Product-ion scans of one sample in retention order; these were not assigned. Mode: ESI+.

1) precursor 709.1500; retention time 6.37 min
mz=223.047 int=31 / mz=225.031 int=15 / mz=299.049 int=22
mz=300.050 int=15 / mz=301.052 int=16 / mz=355.060 int=33
mz=356.063 int=34 / mz=357.059 int=57 / mz=707.188 int=15
mz=709.150 int=999

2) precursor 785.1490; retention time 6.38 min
mz=224.050 int=12 / mz=355.057 int=13 / mz=357.053 int=23
mz=359.022 int=26 / mz=360.015 int=19 / mz=361.021 int=25
mz=417.031 int=15 / mz=523.472 int=30 / mz=783.161 int=15
mz=785.148 int=999

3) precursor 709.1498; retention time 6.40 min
mz=225.026 int=17 / mz=284.996 int=20 / mz=299.055 int=23
mz=355.061 int=38 / mz=356.063 int=33 / mz=357.059 int=40
mz=361.018 int=29 / mz=431.083 int=17 / mz=707.187 int=33
mz=709.150 int=999

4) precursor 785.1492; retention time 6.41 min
mz=184.057 int=24 / mz=209.057 int=21 / mz=357.044 int=29
mz=361.010 int=36 / mz=523.469 int=141 / mz=524.473 int=55
mz=783.123 int=21 / mz=783.167 int=63 / mz=785.151 int=999

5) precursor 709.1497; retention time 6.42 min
mz=223.049 int=24 / mz=225.027 int=22 / mz=300.048 int=21
mz=301.046 int=29 / mz=355.064 int=34 / mz=357.058 int=26
mz=381.290 int=24 / mz=430.086 int=23 / mz=707.168 int=70
mz=709.149 int=999

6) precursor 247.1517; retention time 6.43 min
mz=107.033 int=45 / mz=120.055 int=160 / mz=124.060 int=999
mz=125.065 int=36 / mz=148.064 int=183 / mz=154.052 int=117
mz=165.091 int=81 / mz=172.088 int=26

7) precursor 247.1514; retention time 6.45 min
mz=83.028 int=71 / mz=98.031 int=115 / mz=107.033 int=85
mz=120.055 int=156 / mz=121.055 int=37 / mz=124.061 int=999
mz=125.064 int=76 / mz=148.063 int=243 / mz=154.051 int=179
mz=165.091 int=99

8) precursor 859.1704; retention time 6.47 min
mz=149.024 int=14 / mz=323.086 int=15 / mz=356.061 int=15
mz=357.060 int=18 / mz=361.016 int=12 / mz=400.970 int=16
mz=418.990 int=16 / mz=419.989 int=17 / mz=491.045 int=18
mz=859.169 int=999

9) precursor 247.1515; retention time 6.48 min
mz=83.031 int=41 / mz=98.029 int=60 / mz=107.034 int=35
mz=120.054 int=138 / mz=124.061 int=999 / mz=148.063 int=224
mz=153.044 int=45 / mz=154.051 int=183 / mz=165.091 int=66
mz=189.094 int=40

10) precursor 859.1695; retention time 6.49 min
mz=223.044 int=21 / mz=224.052 int=15 / mz=300.049 int=23
mz=323.083 int=16 / mz=355.066 int=29 / mz=359.015 int=17
mz=402.970 int=14 / mz=420.000 int=17 / mz=859.169 int=999

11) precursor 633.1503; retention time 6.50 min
mz=223.048 int=76 / mz=284.997 int=55 / mz=286.996 int=55
mz=299.050 int=68 / mz=301.049 int=63 / mz=355.062 int=87
mz=356.061 int=83 / mz=357.059 int=169 / mz=358.058 int=53
mz=633.150 int=999

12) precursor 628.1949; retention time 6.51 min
mz=223.047 int=512 / mz=225.027 int=297 / mz=284.997 int=443
mz=299.050 int=522 / mz=300.051 int=146 / mz=355.061 int=999
mz=356.062 int=400 / mz=357.059 int=208 / mz=359.020 int=271
mz=371.093 int=160

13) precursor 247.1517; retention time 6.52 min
mz=66.000 int=35 / mz=91.022 int=44 / mz=107.032 int=107
mz=120.056 int=160 / mz=124.061 int=999 / mz=125.064 int=57
mz=148.064 int=176 / mz=154.050 int=198 / mz=165.091 int=38
mz=217.114 int=36

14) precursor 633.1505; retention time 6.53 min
mz=223.047 int=75 / mz=225.030 int=52 / mz=284.998 int=67
mz=286.995 int=64 / mz=299.051 int=67 / mz=301.048 int=67
mz=355.061 int=100 / mz=356.061 int=80 / mz=357.059 int=169
mz=633.150 int=999

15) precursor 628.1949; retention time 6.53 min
mz=223.047 int=524 / mz=225.027 int=311 / mz=284.997 int=458
mz=299.050 int=536 / mz=300.051 int=160 / mz=355.061 int=999
mz=356.061 int=427 / mz=357.060 int=223 / mz=359.020 int=284
mz=371.093 int=164

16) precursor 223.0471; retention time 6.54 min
mz=151.001 int=84 / mz=169.012 int=84 / mz=190.982 int=598
mz=191.982 int=68 / mz=192.978 int=67 / mz=207.014 int=659
mz=208.015 int=77 / mz=208.994 int=999 / mz=209.995 int=111
mz=210.991 int=104

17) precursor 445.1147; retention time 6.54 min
mz=73.014 int=248 / mz=147.043 int=179 / mz=149.022 int=518
mz=167.034 int=579 / mz=225.026 int=583 / mz=226.026 int=167
mz=341.009 int=306 / mz=342.988 int=252 / mz=359.019 int=999
mz=360.019 int=303

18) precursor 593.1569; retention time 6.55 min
mz=167.034 int=286 / mz=221.068 int=252 / mz=239.079 int=539
mz=266.985 int=257 / mz=284.997 int=963 / mz=285.998 int=300
mz=299.050 int=641 / mz=355.061 int=999 / mz=356.061 int=422
mz=357.059 int=240

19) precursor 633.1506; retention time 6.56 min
mz=223.047 int=93 / mz=225.033 int=52 / mz=284.998 int=61
mz=286.996 int=61 / mz=299.050 int=73 / mz=301.049 int=73
mz=355.061 int=97 / mz=356.062 int=85 / mz=357.059 int=178
mz=633.150 int=999

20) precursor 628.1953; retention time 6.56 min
mz=223.047 int=511 / mz=225.027 int=320 / mz=284.997 int=467
mz=299.050 int=520 / mz=300.051 int=153 / mz=355.061 int=999
mz=356.061 int=414 / mz=357.059 int=221 / mz=359.020 int=264
mz=371.093 int=157

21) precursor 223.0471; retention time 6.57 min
mz=169.014 int=94 / mz=190.982 int=638 / mz=191.983 int=69
mz=192.980 int=56 / mz=196.957 int=66 / mz=207.014 int=658
mz=208.015 int=60 / mz=208.994 int=999 / mz=209.995 int=121
mz=210.991 int=83

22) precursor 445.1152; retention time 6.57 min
mz=73.014 int=275 / mz=147.043 int=219 / mz=149.021 int=643
mz=167.034 int=649 / mz=225.026 int=719 / mz=324.976 int=207
mz=341.009 int=368 / mz=342.989 int=317 / mz=359.020 int=999
mz=360.020 int=414

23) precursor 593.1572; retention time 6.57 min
mz=149.022 int=237 / mz=167.034 int=271 / mz=239.080 int=514
mz=266.986 int=299 / mz=284.997 int=999 / mz=285.998 int=279
mz=299.050 int=625 / mz=355.060 int=962 / mz=356.061 int=387
mz=357.058 int=228

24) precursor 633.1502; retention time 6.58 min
mz=223.047 int=94 / mz=225.030 int=61 / mz=284.998 int=73
mz=286.995 int=74 / mz=299.051 int=79 / mz=301.048 int=79
mz=355.061 int=99 / mz=356.062 int=89 / mz=357.059 int=185
mz=633.150 int=999

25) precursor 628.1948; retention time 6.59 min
mz=223.047 int=524 / mz=225.027 int=302 / mz=284.997 int=448
mz=299.050 int=522 / mz=300.050 int=153 / mz=355.061 int=999
mz=356.062 int=424 / mz=357.059 int=224 / mz=359.020 int=268
mz=371.093 int=160

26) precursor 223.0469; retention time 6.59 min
mz=169.014 int=89 / mz=190.982 int=639 / mz=191.983 int=72
mz=192.980 int=60 / mz=196.957 int=60 / mz=207.014 int=644
mz=208.015 int=69 / mz=208.994 int=999 / mz=209.994 int=110
mz=210.991 int=95

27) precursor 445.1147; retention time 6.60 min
mz=73.014 int=325 / mz=147.042 int=257 / mz=149.021 int=604
mz=167.034 int=575 / mz=225.026 int=668 / mz=341.008 int=337
mz=342.990 int=296 / mz=359.020 int=999 / mz=360.020 int=379
mz=361.019 int=224

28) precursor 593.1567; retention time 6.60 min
mz=73.014 int=226 / mz=149.022 int=265 / mz=167.034 int=302
mz=239.079 int=499 / mz=266.985 int=290 / mz=284.997 int=999
mz=285.998 int=269 / mz=299.050 int=630 / mz=355.061 int=996
mz=356.061 int=409

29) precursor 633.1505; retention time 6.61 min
mz=223.047 int=109 / mz=225.031 int=71 / mz=284.997 int=85
mz=286.995 int=77 / mz=299.050 int=90 / mz=301.048 int=88
mz=355.061 int=111 / mz=356.061 int=93 / mz=357.059 int=201
mz=633.150 int=999

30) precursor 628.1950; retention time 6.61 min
mz=223.047 int=529 / mz=225.027 int=318 / mz=284.997 int=480
mz=299.050 int=557 / mz=300.050 int=149 / mz=355.061 int=999
mz=356.061 int=402 / mz=357.059 int=212 / mz=359.019 int=263
mz=371.092 int=165

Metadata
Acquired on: impact HD
Study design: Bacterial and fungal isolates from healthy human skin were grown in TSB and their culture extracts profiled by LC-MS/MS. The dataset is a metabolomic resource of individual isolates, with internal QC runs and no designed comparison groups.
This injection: run type: pooled QC
Data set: Human Skin Microbiome Isolates
